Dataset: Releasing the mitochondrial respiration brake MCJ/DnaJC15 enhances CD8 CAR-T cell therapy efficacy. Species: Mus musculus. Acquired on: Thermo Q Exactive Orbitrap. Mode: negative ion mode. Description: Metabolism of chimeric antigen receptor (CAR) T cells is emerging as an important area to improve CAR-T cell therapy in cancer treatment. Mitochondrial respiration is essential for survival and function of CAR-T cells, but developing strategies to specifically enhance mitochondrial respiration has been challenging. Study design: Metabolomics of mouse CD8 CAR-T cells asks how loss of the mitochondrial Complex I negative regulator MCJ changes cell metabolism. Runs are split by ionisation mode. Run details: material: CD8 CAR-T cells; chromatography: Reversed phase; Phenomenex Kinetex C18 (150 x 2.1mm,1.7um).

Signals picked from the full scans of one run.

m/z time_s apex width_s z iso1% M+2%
582.269 110 3.6e5 4 1 30 -
531.245 110 1.6e5 2 - - -
614.259 110 1.6e5 3 - - -
451.183 110 1.5e5 2 - - -
413.203 110 1.5e5 3 - - -
153.056 110 1.4e5 12 - - -
321.192 110 9.7e4 3 - - -
447.187 110 9.6e4 3 - - -
489.235 110 9.1e4 5 - - -
381.192 110 7.2e4 2 - - -
499.255 110 6.6e4 1 - - -
249.153 110 6.1e5 2 - - -
293.139 110 2.9e5 3 - - -
101.024 110 2.4e5 17 - - -
359.135 110 2.0e5 6 - - -
566.274 110 1.5e5 4 - - -
261.171 110 1.1e5 5 - - -
365.137 110 1.0e5 2 - - -
429.249 110 8.4e4 2 - - -
155.002 110 7.8e4 8 - - -
383.208 110 7.3e4 3 - - -
427.234 110 6.2e4 2 - - -
217.072 110 5.5e4 6 - - -
271.119 110 5.1e5 7 1 18 -
362.970 110 3.3e5 2 - - -
318.980 110 2.9e5 2 - - -
175.080 110 2.9e5 5 - - -
580.253 110 2.5e5 4 - - -
380.156 110 2.0e5 3 - - -
209.082 110 1.8e5 7 - - -
300.044 110 1.4e5 5 - - -
501.234 110 1.3e5 3 - - -
598.264 110 1.3e5 5 - - -
579.241 110 9.6e4 2 - - -
345.119 110 8.2e4 3 - - -
82.954 110 8.2e4 5 - - -
129.019 110 7.9e4 4 - - -
228.991 110 7.5e4 4 - - -
98.949 110 7.2e4 5 - - -
168.103 110 3.1e5 2 - - -
345.050 110 2.5e5 9 - - -
315.109 110 1.1e5 5 - - -
392.156 110 9.5e4 2 - - -
183.139 110 9.2e4 3 - - -
624.279 110 8.1e4 5 - - -
302.073 111 3.2e5 5 - - -
359.208 111 3.0e5 5 1 22 -
377.182 111 2.7e5 4 - - -
447.134 111 2.6e5 2 - - -
325.148 111 1.5e5 3 - - -
332.143 111 1.4e5 6 - - -
542.274 111 1.4e5 2 - - -
347.135 111 1.4e5 8 - - -
242.148 111 1.1e5 2 - - -
339.181 111 1.1e5 4 - - -
601.287 111 9.9e4 1 - - -
339.003 111 8.4e4 4 - - -
155.144 111 8.4e4 2 - - -
149.061 111 5.7e5 3 - - -
221.067 111 4.4e5 6 - - -
300.098 111 3.4e5 6 - - -
287.114 111 3.3e5 9 - - -
357.192 111 3.2e5 15 - - -
578.237 111 2.4e5 4 - - -
319.176 111 2.3e5 8 - - -
303.109 111 1.9e5 8 - - -
269.122 111 1.8e5 2 - - -
353.137 111 1.5e5 4 - - -
169.051 111 1.4e5 6 - - -
594.232 111 1.1e5 3 - - -
597.252 111 1.1e5 4 - - -
524.263 111 9.8e4 1 - - -
301.041 111 9.7e4 4 - - -
332.180 111 9.2e4 2 - - -
329.161 111 6.1e5 14 - - -
363.166 111 4.1e5 5 - - -
387.202 111 3.8e5 4 - - -
412.966 111 3.5e5 2 - - -
159.103 111 3.3e5 2 - - -
368.977 111 3.1e5 2 - - -
443.141 111 2.6e5 20 - - -
265.144 111 2.5e5 4 - - -
283.068 111 2.1e5 2 - - -
339.164 111 2.0e5 2 - - -
545.261 111 1.9e5 3 - - -
93.001 111 1.4e5 6 - - -
311.114 111 1.2e5 9 - - -
617.318 111 1.2e5 3 - - -
443.229 111 1.2e5 7 - - -
233.103 111 1.1e5 10 - - -
259.191 111 9.3e4 2 - - -
427.219 111 8.9e4 2 - - -
565.261 111 8.9e4 4 - - -
197.155 111 8.5e4 2 - - -
393.177 111 8.2e4 2 - - -
301.166 111 5.2e5 7 1 19 -
293.124 111 1.9e5 3 - - -
327.164 111 1.6e5 3 - - -
347.244 111 1.6e5 2 - - -
100.934 111 8.9e4 6 - - -
587.271 111 8.8e4 3 - - -
376.169 111 8.6e4 5 - - -
265.108 111 8.1e4 3 - - -
606.268 111 7.8e4 5 - - -
331.176 112 4.2e5 14 - - -
343.140 112 3.2e5 8 - - -
267.073 112 2.7e5 5 - - -
301.202 112 2.2e5 5 - - -
321.171 112 1.7e5 3 - - -
245.176 112 1.6e5 2 - - -
73.029 112 1.5e5 9 - - -
562.242 112 1.3e5 4 - - -
397.187 112 1.0e5 5 - - -
117.019 112 8.1e4 6 - - -
377.145 112 7.5e4 2 - - -
131.035 112 7.3e4 2 - - -
195.103 112 3.1e5 6 - - -
223.098 112 3.0e5 10 - - -
564.258 112 3.0e5 6 - - -
389.218 112 2.9e5 3 - - -
357.155 112 2.7e5 10 - - -
303.181 112 2.3e5 11 - - -
359.066 112 2.0e5 8 - - -
275.114 112 2.0e5 9 - - -
161.046 112 1.8e5 38 - - -
276.054 112 1.4e5 5 - - -
489.270 112 1.3e5 3 - - -
369.228 112 1.3e5 2 - - -
389.145 112 1.3e5 4 - - -
243.087 112 1.2e5 12 - - -
301.103 112 1.0e5 3 - - -
147.959 112 8.0e4 3 - - -
449.203 112 7.7e4 3 - - -
383.208 112 7.3e4 1 - - -
121.030 112 5.6e5 5 - - -
391.197 112 4.5e5 5 1 29 -
289.166 112 4.4e5 6 - - -
387.166 112 2.1e5 13 - - -
341.179 112 1.7e5 4 - - -
335.171 112 1.7e5 6 - - -
125.061 112 1.3e5 6 - - -
343.158 112 1.2e5 3 - - -
219.087 112 1.1e5 11 - - -
351.166 112 1.0e5 2 - - -
475.255 112 8.6e4 6 - - -
267.124 113 2.6e5 9 - - -
307.140 113 2.5e5 4 - - -
97.066 113 2.0e5 7 - - -
118.030 113 2.0e5 2 - - -
482.295 113 1.7e5 2 - - -
103.040 113 1.5e5 14 - - -
353.179 113 1.3e5 2 - - -
379.161 113 1.3e5 2 - - -
403.161 113 1.2e5 5 - - -
673.344 113 9.6e4 2 - - -
321.156 113 5.3e5 4 1 18 -
317.197 113 3.5e5 3 - - -
407.192 113 2.6e5 5 - - -
435.224 113 1.5e5 4 - - -
330.164 113 1.1e5 6 - - -
463.255 113 1.1e5 3 - - -
375.202 113 4.4e5 9 - - -
275.150 113 4.0e5 8 - - -
255.160 113 3.5e5 3 - - -
379.197 113 3.2e5 6 - - -
315.218 113 2.6e5 2 - - -
433.208 113 2.4e5 12 - - -
295.119 113 2.3e5 5 - - -
566.347 113 2.2e5 10 - - -
283.137 113 2.1e5 2 - - -
395.192 113 1.7e5 3 - - -
421.208 113 1.6e5 8 - - -
393.213 113 1.5e5 6 - - -
95.050 113 1.3e5 5 - - -
465.234 113 1.3e5 4 - - -
357.174 113 1.2e5 3 - - -
319.155 113 1.2e5 4 - - -
325.239 113 9.6e4 2 - - -
505.266 113 9.5e4 2 - - -
173.046 113 8.6e4 8 - - -
407.229 113 8.6e4 3 - - -
473.239 113 3.7e5 2 - - -
135.045 113 3.5e5 2 - - -
559.276 113 3.2e5 2 - - -
365.182 113 2.0e5 5 - - -
137.061 113 1.9e5 8 - - -
524.336 113 1.8e5 9 - - -
139.076 113 1.8e5 10 - - -
333.192 113 1.7e5 13 - - -
295.137 113 1.2e5 2 - - -
339.145 113 1.1e5 8 - - -
253.093 113 1.0e5 3 - - -
453.234 113 9.8e4 3 - - -
387.239 113 7.8e4 2 - - -
253.108 114 5.1e5 5 - - -
359.171 114 4.8e5 14 - - -
313.129 114 4.0e5 5 - - -
151.040 114 3.0e5 7 - - -
167.071 114 2.9e5 11 - - -
419.192 114 2.5e5 11 - - -
